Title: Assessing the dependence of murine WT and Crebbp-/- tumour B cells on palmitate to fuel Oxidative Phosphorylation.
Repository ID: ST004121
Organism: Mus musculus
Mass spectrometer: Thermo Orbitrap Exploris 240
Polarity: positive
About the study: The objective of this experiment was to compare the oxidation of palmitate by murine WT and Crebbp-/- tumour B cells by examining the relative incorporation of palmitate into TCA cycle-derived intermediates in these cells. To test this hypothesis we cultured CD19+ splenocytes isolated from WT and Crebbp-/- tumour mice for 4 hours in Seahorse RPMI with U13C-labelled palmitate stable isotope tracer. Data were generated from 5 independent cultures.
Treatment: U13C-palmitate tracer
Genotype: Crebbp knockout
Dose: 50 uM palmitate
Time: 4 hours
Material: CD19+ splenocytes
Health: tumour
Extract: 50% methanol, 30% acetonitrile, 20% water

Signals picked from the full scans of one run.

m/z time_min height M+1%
88.058 8.22 1.3e5 -
612.183 8.22 1.2e5 -
252.049 8.22 8.6e4 -
321.096 8.22 8.4e4 -
226.180 8.22 7.8e4 -
530.271 8.22 7.7e4 -
482.121 8.22 7.6e4 -
290.072 8.22 7.4e4 -
483.124 8.22 6.0e4 -
341.084 8.22 5.3e4 -
214.099 8.23 9.2e5 -
361.155 8.23 6.0e5 -
148.057 8.23 2.5e5 -
216.063 8.23 1.5e5 -
226.038 8.23 1.3e5 -
295.114 8.23 1.3e5 -
394.189 8.23 1.2e5 -
582.273 8.23 9.4e4 -
194.031 8.23 8.8e4 -
193.095 8.23 7.7e4 -
158.081 8.23 7.1e4 -
482.405 8.23 7.0e4 -
378.015 8.23 7.0e4 -
165.102 8.23 6.7e4 -
277.199 8.23 6.3e4 -
178.123 8.25 2.3e5 -
92.071 8.25 8.3e4 -
251.054 8.25 7.5e4 -
600.284 8.25 5.9e4 -
388.197 8.25 5.9e4 -
283.227 8.25 5.7e4 -
421.200 8.25 5.6e4 -
263.146 8.25 5.5e4 -
212.090 8.26 6.8e5 -
171.149 8.26 3.1e5 -
356.119 8.26 1.2e5 -
375.091 8.26 8.8e4 -
318.048 8.26 8.8e4 -
353.109 8.28 3.9e5 -
355.115 8.28 1.1e5 -
196.080 8.28 8.9e4 -
323.175 8.28 8.8e4 -
366.211 8.28 6.8e4 -
417.143 8.29 6.4e5 -
491.157 8.29 4.0e5 -
118.061 8.29 2.6e5 -
367.164 8.29 1.4e5 -
325.610 8.29 6.4e4 -
184.107 8.31 5.0e5 -
531.137 8.31 4.6e5 18
186.124 8.31 3.9e5 -
184.084 8.31 3.4e5 -
184.092 8.31 2.5e5 -
474.142 8.31 1.8e5 -
587.249 8.31 1.6e5 -
244.191 8.31 9.9e4 -
397.157 8.32 8.0e5 -
294.580 8.32 2.7e5 -
449.088 8.32 2.3e5 -
265.080 8.32 1.8e5 -
371.316 8.32 1.4e5 -
98.791 8.32 9.6e4 -
163.075 8.32 8.8e4 -
184.108 8.34 6.8e5 -
184.082 8.34 6.6e5 -
184.086 8.34 5.0e5 -
378.124 8.34 3.9e5 39
86.097 8.34 3.6e5 -
592.162 8.34 2.3e5 -
413.119 8.34 1.7e5 -
98.060 8.34 1.1e5 -
130.086 8.34 6.5e4 -
550.206 8.35 1.2e6 -
125.000 8.35 4.9e5 -
368.137 8.35 3.8e5 -
572.187 8.35 2.6e5 -
91.785 8.35 2.5e5 -
638.194 8.35 2.1e5 -
213.123 8.35 1.9e5 -
477.646 8.35 1.6e5 -
455.128 8.35 1.5e5 -
286.591 8.35 1.1e5 -
549.091 8.35 1.0e5 -
606.250 8.37 6.1e5 -
366.025 8.37 1.8e5 -
270.148 8.37 1.4e5 -
400.124 8.37 8.2e4 -
147.076 8.38 7.4e5 -
377.151 8.38 4.8e5 -
222.029 8.38 4.0e5 -
386.113 8.38 3.7e5 -
98.985 8.38 3.1e5 -
226.993 8.38 2.8e5 -
425.044 8.38 2.3e5 -
192.138 8.38 2.1e5 -
390.125 8.38 2.1e5 -
487.073 8.38 1.8e5 -
71.073 8.38 1.3e5 -
159.160 8.38 1.3e5 -
537.166 8.38 1.2e5 -
